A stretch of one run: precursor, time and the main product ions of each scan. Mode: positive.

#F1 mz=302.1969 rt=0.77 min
{"peak_list": [[98.1025, 13.1], [102.0929, 17.0], [123.1172, 16.0], [157.0847, 12.1], [161.0420, 14.1], [165.0495, 19.4], [171.0984, 12.1], [249.0741, 14.1], [258.1120, 14.6], [302.1971, 100.0]]}

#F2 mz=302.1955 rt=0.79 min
{"peak_list": [[102.0918, 43.2], [103.0834, 20.0], [111.1198, 20.5], [157.0836, 16.2], [166.0667, 15.7], [171.0552, 15.7], [189.0238, 20.5], [197.0305, 15.1], [284.0131, 15.7], [302.1982, 100.0]]}

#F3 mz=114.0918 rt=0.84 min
{"peak_list": [[113.0932, 27.4], [114.0938, 100.0], [114.1184, 24.0]]}

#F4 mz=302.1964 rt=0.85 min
{"peak_list": [[102.0931, 42.7], [117.0710, 19.3], [145.0912, 25.3], [147.0576, 22.7], [198.0378, 32.0], [202.1025, 16.7], [215.1046, 16.7], [229.0030, 16.7], [284.1703, 16.7], [302.1926, 100.0]]}

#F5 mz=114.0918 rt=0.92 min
{"peak_list": [[95.0592, 12.2], [114.0921, 100.0]]}

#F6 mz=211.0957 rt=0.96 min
{"peak_list": [[100.0488, 26.6], [104.9743, 27.5], [105.0347, 28.4], [106.0462, 32.1], [109.0158, 30.3], [109.0969, 26.6], [139.0788, 22.0], [149.0372, 64.2], [149.0615, 100.0], [211.0930, 74.3]]}

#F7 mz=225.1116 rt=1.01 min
{"peak_list": [[97.0931, 32.2], [125.0725, 25.0], [125.0948, 19.6], [141.9612, 22.3], [151.0377, 18.8], [165.1056, 18.8], [169.0910, 24.1], [176.9883, 20.5], [209.1561, 28.6], [225.1082, 100.0]]}

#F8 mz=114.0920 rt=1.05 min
{"peak_list": [[97.0617, 20.3], [114.0914, 100.0]]}

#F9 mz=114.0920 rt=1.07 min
{"peak_list": [[97.0656, 12.5], [114.0917, 100.0]]}

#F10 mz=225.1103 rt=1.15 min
{"peak_list": [[95.0863, 28.3], [119.0880, 24.8], [123.0827, 17.7], [130.0839, 21.2], [145.0147, 18.6], [153.0316, 17.7], [177.0466, 33.6], [191.1544, 37.2], [207.1392, 16.8], [225.1102, 100.0]]}

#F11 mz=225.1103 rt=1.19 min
{"peak_list": [[85.0654, 28.6], [95.0534, 39.3], [95.0844, 27.7], [99.0436, 25.9], [115.0780, 26.8], [118.9642, 28.6], [184.0033, 37.5], [206.0773, 29.5], [207.1107, 25.9], [225.1101, 100.0]]}

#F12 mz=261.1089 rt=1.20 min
{"peak_list": [[97.1030, 69.5], [101.0594, 66.7], [150.9693, 69.5], [163.1133, 72.2], [165.0878, 83.3], [209.1505, 72.2], [227.1629, 100.0], [242.0774, 69.5], [245.0954, 86.2], [248.1195, 63.9]]}

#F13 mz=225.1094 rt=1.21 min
{"peak_list": [[105.0479, 28.3], [127.0771, 27.5], [147.1158, 20.8], [149.0958, 22.5], [165.1337, 25.8], [167.0664, 20.0], [171.0878, 18.3], [172.0059, 27.5], [209.1546, 37.5], [225.1072, 100.0]]}

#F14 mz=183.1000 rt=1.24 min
{"peak_list": [[85.0305, 8.6], [97.0637, 8.3], [97.9710, 10.6], [111.0464, 10.6], [137.0549, 8.6], [159.9704, 12.3], [161.9657, 9.4], [167.1053, 11.1], [177.9835, 9.1], [183.0990, 100.0]]}

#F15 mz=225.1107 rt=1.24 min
{"peak_list": [[85.0635, 12.4], [127.1114, 27.4], [137.0875, 12.9], [141.9566, 13.4], [149.0619, 14.0], [189.0841, 15.6], [207.0591, 21.0], [207.0992, 14.0], [209.1217, 13.4], [225.1091, 100.0]]}

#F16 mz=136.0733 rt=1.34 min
{"peak_list": [[136.0098, 23.4], [136.0735, 100.0], [136.1236, 29.7]]}

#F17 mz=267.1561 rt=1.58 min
{"peak_list": [[149.0958, 23.9], [153.0546, 25.7], [177.0545, 26.5], [191.1102, 36.3], [196.1703, 21.2], [224.0934, 21.2], [245.1075, 21.2], [249.0769, 20.3], [263.0623, 20.3], [267.1521, 100.0]]}

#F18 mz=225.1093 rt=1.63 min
{"peak_list": [[97.0636, 24.1], [109.1032, 29.6], [114.0920, 50.9], [171.1164, 27.8], [181.0919, 38.0], [183.0723, 16.7], [207.1277, 11.1], [209.1186, 31.5], [209.1503, 25.0], [225.1076, 100.0]]}

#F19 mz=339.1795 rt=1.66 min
{"peak_list": [[114.0887, 17.8], [181.0840, 100.0], [181.1133, 14.7], [182.0686, 11.5], [182.0901, 26.2], [182.1089, 15.2], [183.1010, 34.0], [224.0965, 10.5], [278.2098, 11.5], [337.1026, 25.1]]}

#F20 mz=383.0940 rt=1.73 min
{"peak_list": [[175.1306, 27.5], [183.0974, 34.9], [185.0636, 23.9], [224.0905, 27.5], [225.1077, 53.2], [249.0793, 33.0], [251.2787, 25.7], [269.1077, 23.9], [323.0638, 28.4], [383.0963, 100.0]]}

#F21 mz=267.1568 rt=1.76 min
{"peak_list": [[91.0767, 18.3], [109.0990, 18.3], [111.1197, 23.6], [115.0672, 14.1], [167.1024, 15.2], [213.0390, 15.2], [225.1172, 21.5], [231.0934, 14.1], [243.0510, 18.3], [267.1558, 100.0]]}

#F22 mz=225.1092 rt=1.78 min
{"peak_list": [[99.0465, 21.6], [114.0940, 19.6], [149.1322, 18.2], [152.0477, 18.9], [181.0462, 20.3], [184.1057, 18.9], [191.1459, 21.6], [207.0931, 20.3], [207.1342, 29.7], [225.1125, 100.0]]}

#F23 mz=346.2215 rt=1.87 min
{"peak_list": [[102.0904, 27.2], [123.1122, 23.3], [157.0909, 19.9], [227.1655, 18.4], [253.0717, 12.6], [273.1146, 15.5], [284.1571, 12.6], [311.1768, 12.6], [327.0311, 19.9], [346.2219, 100.0]]}

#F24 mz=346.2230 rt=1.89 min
{"peak_list": [[84.0818, 15.6], [102.0960, 15.6], [114.0526, 16.1], [175.1182, 42.7], [181.1267, 20.3], [227.1566, 16.1], [256.0872, 19.3], [309.1707, 16.1], [312.2071, 17.2], [346.2253, 100.0]]}

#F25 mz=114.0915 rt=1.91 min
{"peak_list": [[97.0618, 6.1], [114.0918, 100.0]]}

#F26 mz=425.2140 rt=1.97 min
{"peak_list": [[123.0453, 22.5], [139.0395, 29.2], [165.0537, 24.6], [207.0710, 12.3], [223.0926, 98.1], [225.1094, 100.0], [227.0947, 12.5], [273.0718, 10.0], [291.0885, 76.3], [292.0882, 22.7]]}

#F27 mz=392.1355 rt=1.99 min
{"peak_list": [[139.0390, 21.7], [151.0412, 21.7], [163.0370, 21.7], [181.0517, 38.8], [183.0994, 22.5], [191.0580, 24.0], [297.1465, 24.0], [303.0905, 100.0], [305.0919, 22.5], [390.2030, 25.6]]}

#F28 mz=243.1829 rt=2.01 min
{"peak_list": [[81.0366, 19.4], [95.0494, 21.8], [101.0574, 18.2], [102.0922, 100.0], [123.1206, 43.6], [141.0941, 20.0], [149.0934, 18.2], [153.0968, 20.0], [226.0445, 24.2], [243.1826, 89.1]]}

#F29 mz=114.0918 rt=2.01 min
{"peak_list": [[114.0672, 8.6], [114.0916, 100.0], [114.1143, 7.1]]}

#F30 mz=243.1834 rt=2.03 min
{"peak_list": [[99.0475, 6.7], [101.0233, 6.1], [102.0916, 92.8], [103.0915, 6.9], [119.0315, 6.3], [123.1175, 25.3], [128.1063, 6.1], [149.0885, 7.3], [225.1143, 7.4], [243.1824, 100.0]]}

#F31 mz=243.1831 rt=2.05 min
{"peak_list": [[102.0907, 82.3], [119.0858, 15.5], [123.1196, 73.5], [149.1008, 15.5], [155.1081, 16.0], [162.0620, 17.7], [167.1066, 22.1], [184.1735, 25.4], [221.9316, 18.8], [243.1854, 100.0]]}

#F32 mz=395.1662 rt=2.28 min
{"peak_list": [[193.0838, 10.7], [197.1228, 10.7], [209.0790, 100.0], [213.1583, 12.4], [217.0341, 11.0], [233.1416, 11.3], [243.0729, 13.7], [315.1594, 11.0], [330.1034, 11.7], [364.1392, 11.0]]}

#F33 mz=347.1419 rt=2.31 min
{"peak_list": [[185.0812, 46.6], [199.0765, 12.1], [211.0757, 100.0], [212.0760, 10.9], [250.0967, 11.1], [251.1076, 11.3], [269.1205, 17.3], [293.1211, 36.2], [311.1295, 39.0], [312.1320, 14.0]]}

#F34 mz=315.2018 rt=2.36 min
{"peak_list": [[123.1160, 17.3], [141.0914, 28.2], [149.0450, 18.3], [149.0658, 18.3], [150.0621, 21.3], [151.0453, 18.8], [170.0269, 19.8], [175.1194, 24.8], [235.1072, 20.3], [315.2054, 100.0]]}

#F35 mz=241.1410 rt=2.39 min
{"peak_list": [[105.9480, 10.4], [149.0935, 10.8], [153.0835, 10.8], [159.0794, 11.7], [167.0692, 11.7], [193.1311, 10.8], [199.0205, 10.8], [223.1358, 10.4], [225.1145, 10.4], [241.1398, 100.0]]}

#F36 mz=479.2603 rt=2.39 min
{"peak_list": [[177.0555, 17.5], [192.0781, 12.9], [233.0719, 13.3], [241.1560, 19.1], [251.1252, 100.0], [252.1294, 26.5], [267.1162, 12.3], [293.1269, 12.9], [299.1653, 10.7], [320.1145, 12.9]]}

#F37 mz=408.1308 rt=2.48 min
{"peak_list": [[106.0270, 52.0], [115.1165, 30.7], [124.0421, 27.6], [167.0563, 33.1], [250.0653, 42.5], [268.0813, 36.2], [278.1600, 100.0], [279.1693, 31.5], [293.1813, 28.3], [408.1355, 41.7]]}

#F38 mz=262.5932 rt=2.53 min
{"peak_list": [[172.0922, 45.8], [179.0050, 52.8], [193.0590, 54.2], [193.0907, 69.4], [199.1130, 54.2], [209.1187, 62.5], [209.1533, 65.3], [217.1250, 70.8], [221.1313, 54.2], [251.0841, 100.0]]}

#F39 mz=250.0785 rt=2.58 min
{"peak_list": [[96.0520, 18.1], [98.9702, 15.3], [107.0618, 22.0], [123.0832, 18.1], [133.0500, 16.9], [164.1092, 20.3], [184.0464, 16.4], [191.0993, 15.3], [193.0589, 20.3], [250.0816, 100.0]]}

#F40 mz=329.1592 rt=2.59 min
{"peak_list": [[84.0819, 37.5], [102.0920, 88.5], [107.0518, 91.7], [107.0826, 52.1], [149.0930, 38.5], [173.0630, 100.0], [180.9126, 39.6], [209.1198, 40.6], [215.1072, 61.5], [233.1176, 50.0]]}

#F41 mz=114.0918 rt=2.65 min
{"peak_list": [[114.0144, 9.7], [114.0930, 100.0], [114.2123, 12.0]]}

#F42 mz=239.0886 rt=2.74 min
{"peak_list": [[95.0884, 26.0], [113.0639, 13.2], [130.0705, 14.8], [162.0672, 12.0], [163.0677, 19.2], [164.0787, 11.6], [195.1401, 11.6], [202.0946, 13.2], [220.1044, 29.6], [239.0894, 100.0]]}

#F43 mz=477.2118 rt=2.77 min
{"peak_list": [[199.0721, 47.2], [211.0737, 39.4], [223.0723, 31.5], [251.1270, 56.7], [261.1105, 37.0], [268.0786, 41.7], [279.1385, 74.8], [297.1497, 100.0], [298.1444, 33.9], [379.6616, 30.7]]}

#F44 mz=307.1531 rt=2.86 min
{"peak_list": [[95.0572, 18.8], [127.1119, 19.4], [151.1136, 20.0], [181.0838, 19.4], [193.2304, 21.2], [202.1083, 18.2], [207.1190, 17.1], [276.0516, 22.9], [291.1603, 23.5], [307.1526, 100.0]]}

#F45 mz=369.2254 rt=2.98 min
{"peak_list": [[98.9779, 27.0], [101.0331, 27.0], [117.0903, 27.8], [163.1154, 31.0], [267.1507, 29.4], [282.1027, 35.7], [331.1853, 29.4], [351.1681, 39.7], [367.2118, 100.0], [369.2258, 61.9]]}

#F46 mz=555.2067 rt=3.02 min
{"peak_list": [[161.0590, 19.1], [167.0692, 26.6], [181.0490, 100.0], [193.0801, 19.9], [246.0661, 16.8], [295.1967, 16.4], [303.1233, 25.0], [325.2013, 15.6], [343.1015, 46.5], [344.1104, 19.5]]}

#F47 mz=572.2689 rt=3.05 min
{"peak_list": [[163.0345, 44.3], [167.0708, 100.0], [181.0881, 30.2], [251.1118, 40.3], [307.1470, 36.2], [325.1042, 30.2], [365.2005, 38.3], [405.1928, 71.8], [423.2002, 76.5], [424.2071, 40.9]]}

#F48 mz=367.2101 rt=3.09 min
{"peak_list": [[171.1060, 33.3], [183.0346, 31.7], [185.0717, 35.0], [209.0902, 38.2], [211.0953, 67.5], [223.1018, 38.2], [230.1136, 30.9], [349.1922, 62.6], [365.1960, 35.8], [367.2116, 100.0]]}

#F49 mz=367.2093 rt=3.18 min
{"peak_list": [[180.0727, 15.0], [191.1053, 15.4], [228.0977, 15.4], [276.1087, 15.4], [277.1421, 14.2], [337.0694, 13.7], [349.1974, 27.1], [365.1521, 15.0], [365.1906, 21.7], [367.2085, 100.0]]}

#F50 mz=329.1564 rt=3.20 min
{"peak_list": [[131.0875, 20.8], [251.1085, 23.5], [252.1098, 24.6], [293.1277, 23.5], [295.1469, 32.3], [295.1914, 48.1], [310.2083, 21.3], [311.0929, 26.2], [327.1797, 28.4], [329.1552, 100.0]]}

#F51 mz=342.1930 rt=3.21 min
{"peak_list": [[127.0873, 26.2], [141.0556, 47.7], [161.1000, 26.2], [163.0769, 45.6], [163.1209, 28.9], [169.0511, 100.0], [170.0540, 25.5], [181.0508, 47.7], [200.0949, 30.9], [258.0767, 28.2]]}

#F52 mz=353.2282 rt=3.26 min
{"peak_list": [[105.0314, 13.1], [114.0950, 14.3], [152.1163, 13.9], [164.9468, 14.7], [165.0977, 13.1], [235.1463, 13.5], [281.1337, 22.0], [335.1842, 21.2], [351.1753, 23.7], [353.2291, 100.0]]}

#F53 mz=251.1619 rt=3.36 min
{"peak_list": [[99.0812, 6.3], [115.0843, 6.1], [135.1172, 6.5], [153.1302, 5.5], [154.0977, 7.3], [209.1618, 5.5], [210.1076, 6.9], [223.1376, 6.3], [229.0696, 6.7], [251.1616, 100.0]]}

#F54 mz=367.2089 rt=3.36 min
{"peak_list": [[165.0918, 9.9], [251.1237, 50.2], [252.1269, 15.7], [293.1444, 14.0], [309.1707, 13.5], [324.9961, 10.1], [331.1948, 8.8], [349.1853, 21.2], [365.1920, 11.8], [367.2079, 100.0]]}

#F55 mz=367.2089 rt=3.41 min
{"peak_list": [[119.0873, 13.6], [121.0628, 9.0], [175.0569, 8.8], [251.1238, 45.2], [267.1609, 12.7], [291.1635, 13.2], [293.1298, 11.6], [351.1454, 13.2], [365.1935, 30.3], [367.2077, 100.0]]}

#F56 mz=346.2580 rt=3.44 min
{"peak_list": [[109.0617, 29.9], [184.0790, 36.2], [203.1433, 33.1], [211.1383, 28.3], [217.1643, 34.6], [265.1307, 28.3], [275.1964, 90.5], [276.2141, 31.5], [293.1676, 55.1], [293.2068, 100.0]]}

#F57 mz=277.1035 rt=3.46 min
{"peak_list": [[111.0778, 15.2], [137.0594, 14.3], [173.0942, 14.3], [204.1150, 16.5], [211.0611, 13.8], [211.0771, 23.7], [225.0904, 17.9], [231.1723, 14.3], [250.1342, 14.3], [277.1032, 100.0]]}

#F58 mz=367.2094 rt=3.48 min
{"peak_list": [[143.1072, 17.3], [183.1046, 16.8], [209.1186, 19.2], [225.0395, 19.2], [231.1479, 16.3], [249.1181, 16.3], [289.1236, 18.3], [341.1832, 19.2], [365.1940, 38.9], [367.2110, 100.0]]}

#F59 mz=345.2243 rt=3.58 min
{"peak_list": [[95.0872, 56.7], [113.0948, 71.1], [125.0679, 44.2], [147.1132, 44.2], [155.1112, 55.8], [160.1180, 44.2], [173.1180, 100.0], [175.1120, 39.4], [291.1960, 53.9], [328.3143, 40.4]]}

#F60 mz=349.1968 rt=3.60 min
{"peak_list": [[103.0732, 13.2], [107.0575, 12.4], [172.0763, 15.4], [187.1145, 13.5], [209.0867, 12.8], [312.1997, 13.2], [313.1636, 35.7], [333.1693, 14.7], [347.1799, 12.8], [349.1988, 100.0]]}

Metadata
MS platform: maXis
Method: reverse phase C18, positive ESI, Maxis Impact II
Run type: blank
Project: Lululemon clothes study
